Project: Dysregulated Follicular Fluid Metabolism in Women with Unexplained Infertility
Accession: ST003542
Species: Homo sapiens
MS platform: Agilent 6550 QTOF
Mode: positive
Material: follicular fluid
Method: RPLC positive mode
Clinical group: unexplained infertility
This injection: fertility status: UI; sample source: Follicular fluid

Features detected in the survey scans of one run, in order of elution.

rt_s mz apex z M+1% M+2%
153 242.1374 5.3e2 - - -
153 269.0898 5.0e2 - - -
153 199.1426 4.7e2 - - -
153 148.0758 4.7e2 - - -
153 313.1658 4.4e2 - - -
153 101.0190 4.4e2 - - -
153 244.1522 4.4e2 - - -
153 195.0361 4.4e2 - - -
153 152.0153 3.8e2 - - -
153 309.1400 3.5e2 - - -
157 213.1213 3.9e3 - - -
157 256.1149 3.7e3 - - -
157 151.1106 2.6e3 - - -
157 146.0794 2.5e3 - - -
157 198.1123 2.1e3 - - -
157 189.1584 1.7e3 - - -
157 152.0536 1.7e3 - - -
157 233.1489 1.5e3 - - -
157 279.1900 1.4e3 - - -
157 179.0200 1.3e3 - - -
157 178.0258 1.3e3 - - -
157 212.1355 8.3e2 - - -
157 181.0140 7.5e2 - - -
157 329.1562 7.3e2 - - -
157 208.0979 7.1e2 - - -
157 150.0548 6.7e2 - - -
157 162.0903 6.4e2 - - -
157 124.1169 6.4e2 - - -
157 283.1569 5.3e2 - - -
157 189.9905 3.9e2 - - -
159 200.1270 3.6e3 - - -
159 256.1140 3.1e3 - - -
159 241.1530 2.2e3 - - -
159 251.1589 2.2e3 1 27 -
159 145.0739 1.8e3 - - -
159 119.0517 1.3e3 - - -
159 353.1038 1.3e3 - - -
159 157.0649 1.2e3 - - -
159 185.1208 1.2e3 - - -
159 216.1230 1.0e3 - - -
159 304.1731 9.5e2 - - -
159 180.1026 7.7e2 - - -
159 240.1260 5.3e2 - - -
159 152.1090 5.3e2 - - -
159 272.0885 5.2e2 - - -
159 129.0540 5.1e2 - - -
159 204.0668 4.7e2 - - -
159 263.1017 4.0e2 - - -
159 196.0612 4.0e2 - - -
162 275.1087 8.8e3 1 11 -
162 167.1059 3.4e3 - - -
162 169.0858 2.6e3 - - -
162 167.0795 1.9e3 - - -
162 154.0864 1.3e3 - - -
162 140.0703 1.0e3 - - -
162 255.1190 9.3e2 - - -
162 265.1745 6.4e2 - - -
162 178.0630 6.4e2 - - -
162 224.1288 5.2e2 - - -
162 265.1102 4.8e2 - - -
165 145.0493 3.8e3 - - -
165 101.0593 1.3e3 - - -
165 239.1286 1.1e3 - - -
165 192.0747 1.0e3 - - -
165 157.1201 8.3e2 - - -
165 115.0384 5.3e2 - - -
167 316.1738 2.6e3 - - -
167 169.1314 1.1e3 - - -
167 348.1433 1.1e3 - - -
167 185.0414 7.5e2 - - -
167 257.0417 6.7e2 - - -
167 202.1430 6.3e2 - - -
167 286.1257 6.2e2 - - -
167 103.0383 5.9e2 - - -
167 221.1150 5.4e2 - - -
167 117.9940 4.2e2 - - -
167 196.8639 4.2e2 - - -
170 144.0471 2.8e3 - - -
170 229.0994 2.2e3 - - -
170 169.1217 1.3e3 - - -
170 181.1210 1.2e3 - - -
170 315.0129 7.2e2 - - -
170 173.1284 7.2e2 - - -
170 281.1054 6.5e2 - - -
170 106.0720 5.4e2 - - -
170 140.9857 5.3e2 - - -
170 214.0854 5.3e2 - - -
170 364.7219 4.2e2 - - -
170 290.1947 3.2e2 - - -
170 219.1373 2.9e2 - - -
172 133.0849 4.5e3 - - -
172 261.1104 1.0e3 - - -
172 112.1192 7.7e2 - - -
172 237.1099 6.8e2 - - -
172 158.0638 5.9e2 - - -
172 212.1278 5.0e2 - - -
172 260.1483 4.6e2 - - -
172 200.1632 4.5e2 - - -
172 296.1461 4.4e2 - - -
172 255.0456 4.2e2 - - -
172 234.0774 3.7e2 - - -
172 246.1304 3.6e2 - - -
172 192.8438 3.6e2 - - -
172 218.0223 3.3e2 - - -
174 181.0961 7.6e3 - - -
174 198.1168 4.9e3 - - -
174 245.0947 2.7e3 - - -
174 233.0790 1.9e3 - - -
174 177.1112 1.7e3 - - -
174 125.1050 1.2e3 - - -
174 206.0286 6.2e2 - - -
174 293.1105 5.6e2 - - -
174 235.0730 5.5e2 - - -
174 197.0308 4.4e2 - - -
174 319.1905 4.3e2 - - -
174 193.0479 3.9e2 - - -
177 121.1009 1.0e4 1 13 -
177 142.1216 3.9e3 - - -
177 226.1051 1.6e3 - - -
177 147.0446 1.6e3 - - -
177 268.1529 1.4e3 - - -
177 190.1420 1.1e3 - - -
177 277.1231 6.2e2 - - -
177 300.1455 6.2e2 - - -
177 213.0874 6.2e2 - - -
177 224.0683 6.1e2 - - -
177 198.0884 6.0e2 - - -
177 146.9942 4.9e2 - - -
177 349.1549 4.4e2 - - -
177 260.1150 4.1e2 - - -
177 267.0763 3.9e2 - - -
177 251.1992 3.9e2 - - -
177 214.9705 3.5e2 - - -
177 407.1068 3.2e2 - - -
179 138.0906 3.7e3 - - -
179 179.1160 2.9e3 - - -
179 229.1403 1.7e3 - - -
179 269.1574 1.4e3 - - -
179 282.1321 1.0e3 - - -
179 125.0690 9.5e2 - - -
179 243.1084 8.9e2 - - -
179 113.0481 8.3e2 - - -
179 187.0116 7.5e2 - - -
179 236.1272 6.4e2 - - -
179 113.0952 5.0e2 - - -
179 127.5556 4.4e2 - - -
183 156.1010 9.8e3 - - -
183 105.0364 6.0e3 1 6 -
183 128.0698 3.9e3 - - -
183 186.1114 3.1e3 - - -
183 116.0695 2.9e3 - - -
183 269.1344 8.7e2 - - -
183 317.1487 6.5e2 - - -
183 164.1072 4.1e2 - - -
185 134.0697 1.1e3 - - -
185 149.1037 9.2e2 - - -
185 155.0695 7.2e2 - - -
185 133.9742 3.2e2 - - -
185 191.1428 3.0e2 - - -
188 170.0592 1.1e4 1 17 -
188 117.0573 9.0e3 - - -
188 115.0539 8.8e3 - - -
188 143.0726 7.8e3 - - -
188 186.1476 3.9e3 1 15 -
188 325.1201 3.3e2 - - -
191 142.0642 4.2e3 - - -
191 160.0753 2.8e3 - - -
191 139.9868 5.2e2 - - -
194 102.0542 8.3e2 - - -
194 206.9855 5.2e2 - - -
194 133.9280 4.9e2 - - -
195 180.1062 4.7e2 - - -
195 182.1189 4.2e2 - - -
197 192.1580 1.5e3 - - -
197 201.1360 6.5e2 - - -
199 184.1683 1.4e3 - - -
199 128.1063 1.3e3 - - -
199 383.1140 5.2e2 - - -
199 125.9855 4.0e2 - - -
200 246.1859 2.9e3 - - -
200 306.7636 5.5e2 - - -
200 484.6318 4.0e2 - - -
201 244.1452 6.4e2 - - -
201 452.8782 5.2e2 - - -
201 262.1633 4.8e2 - - -
205 198.1178 9.2e2 - - -
205 245.1887 7.9e2 - - -
205 193.1579 4.7e2 - - -
205 256.1145 3.8e2 - - -
205 134.8860 3.5e2 - - -
206 298.1744 6.6e2 - - -
206 101.0412 4.7e2 - - -
206 251.1608 4.5e2 - - -
207 116.0588 1.0e3 - - -
207 127.0487 5.2e2 - - -
207 383.3292 4.1e2 - - -
207 207.0784 3.6e2 - - -
209 142.0856 3.5e3 - - -
209 225.1154 8.5e2 - - -
209 109.0279 4.4e2 - - -
209 192.8435 4.1e2 - - -
209 106.0677 3.8e2 - - -
210 230.1848 5.5e3 1 14 -
210 147.0437 1.4e3 - - -
210 165.0650 1.1e3 - - -
210 203.1074 6.3e2 - - -
210 167.0729 6.0e2 - - -
210 197.0309 5.4e2 - - -
211 131.1171 1.4e3 - - -
211 143.9989 9.4e2 - - -
211 157.0168 6.7e2 - - -
211 272.1720 6.2e2 - - -
211 136.0392 5.7e2 - - -
211 236.0903 4.2e2 - - -
212 201.1085 1.3e4 - - -
212 127.1107 5.0e2 - - -
212 176.0721 5.0e2 - - -
212 250.1498 4.2e2 - - -
212 212.0925 3.7e2 - - -
212 216.1212 3.6e2 - - -
212 134.1030 3.4e2 - - -
213 126.0912 4.1e3 - - -
213 159.1159 3.5e3 - - -
213 248.1134 9.7e2 - - -
213 316.1738 9.6e2 - - -
213 291.1228 9.5e2 - - -
213 101.0188 5.4e2 - - -
213 321.1421 4.8e2 - - -
217 169.0947 1.6e3 - - -
217 283.2613 9.6e2 - - -
217 212.1273 8.1e2 - - -
217 108.0488 7.5e2 - - -
217 123.0434 7.2e2 - - -
217 180.0668 6.3e2 - - -
217 126.0551 6.3e2 - - -
217 152.1072 6.1e2 - - -
217 376.8966 4.7e2 - - -
217 174.0584 3.9e2 - - -
217 164.0767 3.8e2 - - -
219 289.2106 1.8e3 - - -
219 219.1027 7.8e2 - - -
219 249.0827 6.1e2 - - -
219 362.2143 5.0e2 - - -
219 226.1438 4.3e2 - - -
219 272.1484 3.8e2 - - -
219 132.0470 3.8e2 - - -
219 172.1310 3.6e2 - - -
219 290.1224 3.4e2 - - -
222 130.0490 1.6e3 - - -
222 202.1113 1.5e3 - - -
222 207.1015 8.7e2 - - -
222 173.1305 4.6e2 - - -
222 383.3273 4.2e2 - - -
223 116.0698 7.1e3 - - -
223 139.0495 2.9e3 - - -
223 163.0509 1.7e3 - - -
223 124.0391 1.6e3 - - -
223 128.0639 1.6e3 - - -
223 143.0402 1.1e3 - - -
223 250.1469 9.2e2 - - -
223 184.1031 8.4e2 - - -
223 198.1474 8.1e2 - - -
223 209.0787 7.6e2 - - -
223 215.1371 7.0e2 - - -
223 240.1581 6.4e2 - - -
223 217.1557 6.3e2 - - -
223 265.1053 6.2e2 - - -
223 256.2619 5.7e2 - - -
223 129.0540 5.6e2 - - -
223 154.1276 5.6e2 - - -
223 191.0815 5.3e2 - - -
223 268.1025 5.1e2 - - -
223 122.1028 4.7e2 - - -
223 227.0773 4.5e2 - - -
223 482.6342 4.2e2 - - -
223 285.1327 4.2e2 - - -
223 363.1582 4.0e2 - - -
224 232.1528 4.2e3 1 19 -
224 178.0884 3.1e3 - - -
224 136.0616 2.9e3 - - -
224 159.0891 1.7e3 - - -
224 108.0462 1.2e3 - - -
224 181.0152 1.0e3 - - -
224 253.1559 7.9e2 - - -
224 249.1198 7.7e2 - - -
224 263.1595 7.2e2 - - -
224 100.0392 6.0e2 - - -
224 255.1574 6.0e2 - - -
224 305.1123 5.0e2 - - -
224 283.1140 4.4e2 - - -
224 370.3524 3.9e2 - - -
225 147.0789 2.6e3 - - -
225 200.0704 2.3e3 - - -
225 179.0204 1.8e3 - - -
225 120.0822 1.6e3 - - -
225 225.1195 1.2e3 - - -
225 166.0710 1.1e3 - - -
225 243.1016 1.1e3 - - -
225 197.0823 8.0e2 - - -
225 254.0988 7.9e2 - - -
225 230.1389 6.4e2 - - -
225 281.1368 6.2e2 - - -
225 190.9303 5.2e2 - - -
225 203.1442 3.6e2 - - -
227 245.1272 6.4e3 1 21 -
227 249.1444 6.1e3 - - -
227 227.1366 3.1e3 - - -
227 209.1257 2.6e3 - - -
227 277.1742 2.2e3 - - -
227 190.0842 2.1e3 - - -
227 152.0536 2.0e3 - - -
227 183.1475 1.4e3 - - -
227 154.0862 1.0e3 - - -
227 155.0698 9.8e2 - - -
227 142.0472 9.8e2 - - -
227 122.9567 7.5e2 - - -
227 104.0702 7.1e2 - - -
227 168.1060 6.5e2 - - -
227 239.0515 6.0e2 - - -
227 260.1124 5.1e2 - - -
227 106.0320 4.9e2 - - -
227 149.1313 4.1e2 - - -
231 109.0653 5.2e3 - - -
231 172.0961 3.9e3 - - -
231 173.0787 2.1e3 - - -
231 189.0998 1.5e3 - - -
231 239.0852 1.5e3 - - -
231 187.0930 1.3e3 - - -
231 225.1156 1.1e3 - - -
231 194.0798 1.0e3 - - -
231 233.0898 8.4e2 - - -
231 269.1347 8.1e2 - - -
231 148.0756 7.1e2 - - -
231 162.0553 6.9e2 - - -
231 325.2904 6.1e2 - - -
231 254.8223 5.4e2 - - -
231 363.2159 4.7e2 - - -
231 167.1420 3.7e2 - - -
234 130.0853 4.8e3 - - -
234 177.1006 3.9e3 - - -
234 164.1059 2.4e3 - - -
234 191.0679 9.9e2 - - -
234 224.1302 7.9e2 - - -
234 231.0812 7.0e2 - - -
234 279.1291 6.9e2 - - -
234 331.2237 4.0e2 - - -
237 260.1838 2.2e3 - - -
237 246.1686 1.1e3 - - -
237 376.2305 1.1e3 - - -
237 303.2251 9.8e2 - - -
237 154.0475 7.7e2 - - -
240 221.1123 6.6e3 - - -
240 317.1221 5.8e3 - - -
240 218.1732 4.7e3 - - -
240 279.1545 2.4e3 - - -
240 318.1234 2.2e3 - - -
240 222.1122 1.9e3 - - -
240 219.0554 1.6e3 - - -
240 220.0509 1.6e3 - - -
240 122.0592 1.6e3 - - -
240 217.0591 1.6e3 - - -
240 316.1294 1.5e3 - - -
240 216.0626 1.4e3 - - -
240 158.0206 1.2e3 - - -
240 260.1475 1.0e3 - - -
240 261.0837 9.6e2 - - -
240 223.1078 8.6e2 - - -
240 136.0445 6.7e2 - - -
240 310.7572 6.2e2 - - -
240 542.5906 5.5e2 - - -
240 280.0836 5.3e2 - - -
240 420.2569 5.1e2 - - -
244 209.1369 1.3e4 - - -
244 218.0539 3.8e3 - - -
244 275.1247 2.5e3 - - -
244 377.1394 1.9e3 - - -
244 182.0784 1.7e3 - - -
244 199.0938 1.3e3 - - -
244 305.1193 1.2e3 - - -
244 254.1946 9.5e2 - - -
244 172.0735 5.1e2 - - -
244 270.1680 5.0e2 - - -
247 109.0749 9.4e3 - - -
247 200.0914 3.7e3 - - -
247 136.0747 2.0e3 - - -
247 162.0911 1.6e3 - - -
247 122.1030 1.6e3 - - -
247 291.1399 1.3e3 - - -
247 281.1471 1.2e3 - - -
247 241.1087 9.5e2 - - -
247 352.2288 9.2e2 - - -
247 336.1628 7.7e2 - - -
247 202.1421 6.2e2 - - -
251 199.1294 1.2e4 1 16 -
251 138.0909 6.1e3 - - -
251 309.2365 5.7e3 1 14 -
251 156.1014 4.6e3 - - -
251 169.0854 4.5e3 - - -
251 290.1943 3.3e3 - - -
251 229.0670 2.7e3 - - -
